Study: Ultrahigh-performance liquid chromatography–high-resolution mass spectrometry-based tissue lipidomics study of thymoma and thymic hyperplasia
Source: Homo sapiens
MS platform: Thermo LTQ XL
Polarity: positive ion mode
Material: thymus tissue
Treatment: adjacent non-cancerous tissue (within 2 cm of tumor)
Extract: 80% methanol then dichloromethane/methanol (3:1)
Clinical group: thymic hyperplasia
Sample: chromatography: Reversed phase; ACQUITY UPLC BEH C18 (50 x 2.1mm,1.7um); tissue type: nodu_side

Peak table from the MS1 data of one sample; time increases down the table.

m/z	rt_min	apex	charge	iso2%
177.033	0.14	1.2e5	-	-
111.091	0.14	8.2e4	-	-
115.122	0.16	1.2e5	-	-
115.122	0.24	1.2e5	-	-
118.085	0.28	7.6e4	-	-
115.122	0.32	1.2e5	-	-
384.346	0.44	5.0e4	1	-
1198.145	0.45	2.3e4	-	-
116.070	0.47	5.3e4	-	-
248.148	0.49	2.1e4	-	-
321.199	0.50	1.2e5	-	-
232.154	0.50	6.4e4	-	-
218.138	0.50	4.4e4	-	-
358.200	0.50	3.1e4	-	-
150.112	0.50	2.7e4	-	-
216.062	0.50	1.9e4	-	-
591.418	0.50	1.6e4	-	-
169.985	0.52	6.8e4	-	-
384.848	0.52	2.6e4	-	-
120.101	0.52	2.6e4	-	-
291.069	0.52	2.2e4	-	-
317.240	0.53	1.3e5	-	-
497.233	0.53	6.7e4	-	-
305.156	0.53	6.2e4	-	-
321.933	0.53	6.1e4	-	-
446.884	0.53	5.7e4	-	-
541.258	0.53	3.0e4	-	-
342.864	0.53	2.7e4	-	-
585.283	0.53	2.5e4	-	-
386.840	0.53	2.4e4	-	-
368.870	0.53	2.1e4	-	-
300.201	0.53	2.1e4	-	-
388.251	0.53	2.0e4	-	-
419.005	0.53	1.7e4	-	-
432.276	0.53	1.6e4	-	-
598.833	0.53	1.5e4	-	-
103.799	0.53	1.5e4	-	-
104.415	0.53	1.4e4	-	-
457.906	0.53	1.4e4	-	-
409.181	0.55	1.3e5	1	-
453.207	0.55	1.1e5	1	-
261.130	0.55	8.5e4	-	-
337.907	0.55	6.5e4	-	-
196.836	0.55	6.2e4	-	-
199.990	0.55	6.2e4	-	-
494.805	0.55	6.2e4	-	-
307.043	0.55	5.8e4	-	-
400.817	0.55	5.2e4	-	-
384.843	0.55	4.8e4	-	-
273.493	0.55	4.2e4	-	-
410.845	0.55	3.2e4	-	-
349.181	0.55	3.1e4	-	-
353.880	0.55	3.0e4	-	-
489.854	0.55	3.0e4	-	-
207.013	0.55	2.9e4	-	-
246.108	0.55	2.8e4	-	-
473.880	0.55	2.7e4	-	-
541.266	0.55	2.4e4	-	-
248.871	0.55	2.3e4	-	-
630.779	0.55	2.0e4	-	-
144.101	0.55	2.0e4	-	-
464.856	0.55	2.0e4	-	-
617.923	0.55	1.5e4	-	-
197.100	0.55	1.5e4	-	-
114.892	0.56	8.6e4	-	-
246.169	0.56	5.1e4	-	-
156.042	0.56	4.1e4	-	-
242.924	0.56	4.1e4	-	-
154.072	0.56	3.4e4	-	-
344.857	0.56	3.3e4	-	-
273.166	0.56	3.2e4	-	-
198.706	0.56	3.2e4	-	-
204.127	0.56	3.0e4	-	-
248.870	0.56	2.9e4	-	-
172.094	0.56	2.9e4	-	-
217.165	0.56	2.8e4	-	-
204.118	0.56	2.8e4	-	-
344.226	0.56	2.7e4	-	-
198.708	0.56	2.6e4	-	-
429.112	0.56	2.6e4	-	-
204.128	0.56	2.6e4	-	-
207.997	0.56	2.2e4	-	-
152.021	0.56	2.1e4	-	-
196.983	0.56	2.0e4	-	-
965.497	0.56	1.9e4	-	-
343.971	0.56	1.8e4	-	-
203.931	0.56	1.7e4	-	-
229.154	0.56	1.7e4	-	-
110.026	0.56	1.7e4	-	-
160.133	0.56	1.7e4	-	-
113.774	0.56	1.6e4	-	-
315.268	0.56	1.4e4	-	-
1142.297	0.56	1.4e4	-	-
235.180	0.57	1.3e5	1	-
262.237	0.57	6.5e4	-	-
170.032	0.57	6.3e4	-	-
274.873	0.57	5.9e4	-	-
516.329	0.57	5.0e4	-	-
283.741	0.57	4.6e4	-	-
448.230	0.57	4.5e4	-	-
233.077	0.57	3.7e4	-	-
394.871	0.57	3.6e4	-	-
241.154	0.57	3.4e4	-	-
264.844	0.57	2.9e4	-	-
212.957	0.57	2.9e4	-	-
359.945	0.57	2.7e4	-	-
416.791	0.57	2.6e4	-	-
154.071	0.57	2.5e4	-	-
223.972	0.57	2.3e4	-	-
114.065	0.59	7.2e4	-	-
258.899	0.59	6.9e4	-	-
269.087	0.59	5.4e4	-	-
205.096	0.59	3.2e4	-	-
206.885	0.59	2.8e4	-	-
205.097	0.59	2.7e4	-	-
334.294	0.59	2.7e4	-	-
289.141	0.59	2.6e4	-	-
130.086	0.59	2.4e4	-	-
190.916	0.59	2.4e4	-	-
213.074	0.59	2.3e4	-	-
185.032	0.59	2.2e4	-	-
150.976	0.59	2.1e4	-	-
222.988	0.59	1.8e4	-	-
358.833	0.59	1.8e4	-	-
169.058	0.59	1.3e4	-	-
409.160	0.60	8.9e4	1	-
290.268	0.60	8.2e4	-	-
106.049	0.60	7.6e4	-	-
512.272	0.60	6.9e4	1	-
130.049	0.60	6.2e4	-	-
104.070	0.60	4.0e4	-	-
133.060	0.60	3.8e4	-	-
266.151	0.60	3.3e4	-	-
124.922	0.60	3.1e4	-	-
207.998	0.60	2.6e4	-	-
170.066	0.60	2.0e4	-	-
432.257	0.62	3.5e4	-	-
476.261	0.62	2.1e4	-	-
113.293	0.62	1.8e4	-	-
214.180	0.62	1.3e4	-	-
400.280	0.63	6.5e4	-	-
228.196	0.63	5.3e4	-	-
444.306	0.63	4.6e4	-	-
356.255	0.63	4.6e4	-	-
478.318	0.63	4.2e4	1	-
198.710	0.63	4.0e4	-	-
534.278	0.63	3.4e4	-	-
317.171	0.63	3.3e4	-	-
195.091	0.63	3.0e4	-	-
530.272	0.63	2.7e4	-	-
242.211	0.63	2.2e4	-	-
241.386	0.63	1.3e4	-	-
660.443	0.65	1.2e5	1	-
846.437	0.65	9.7e4	1	18
710.455	0.65	6.6e4	1	-
770.456	0.65	5.2e4	-	-
818.407	0.65	3.7e4	1	-
710.468	0.65	3.5e4	1	-
546.302	0.65	3.5e4	-	-
384.307	0.65	3.4e4	-	-
726.430	0.65	2.7e4	-	-
847.456	0.65	2.5e4	-	-
296.255	0.65	2.5e4	-	-
540.267	0.65	2.5e4	-	-
576.313	0.65	2.5e4	-	-
391.350	0.65	2.3e4	-	-
108.060	0.65	2.1e4	-	-
965.534	0.65	2.0e4	-	-
851.394	0.65	1.8e4	-	-
562.260	0.65	1.2e4	-	-
406.350	0.66	6.9e4	-	-
156.076	0.66	4.7e4	-	-
275.287	0.66	4.4e4	-	-
198.712	0.66	4.3e4	-	-
296.242	0.66	3.7e4	-	-
560.330	0.66	3.0e4	-	-
794.845	0.66	2.9e4	-	-
617.943	0.66	1.9e4	-	-
532.264	0.66	1.6e4	-	-
291.242	0.66	1.4e4	-	-
196.916	0.66	1.4e4	-	-
315.279	0.66	1.3e4	-	-
134.044	0.68	9.1e4	-	-
488.297	0.68	6.6e4	1	-
244.263	0.68	4.5e4	-	-
198.715	0.68	3.6e4	-	-
246.152	0.68	3.6e4	-	-
432.267	0.68	3.4e4	-	-
556.240	0.68	3.2e4	-	-
170.066	0.68	3.0e4	-	-
555.522	0.68	2.9e4	-	-
732.499	0.68	2.8e4	-	-
616.416	0.68	2.1e4	-	-
264.066	0.68	1.9e4	-	-
196.756	0.68	1.4e4	-	-
312.253	0.68	1.3e4	-	-
304.299	0.69	8.8e4	1	-
518.285	0.69	8.7e4	1	-
275.284	0.69	7.6e4	-	-
274.247	0.69	6.7e4	-	-
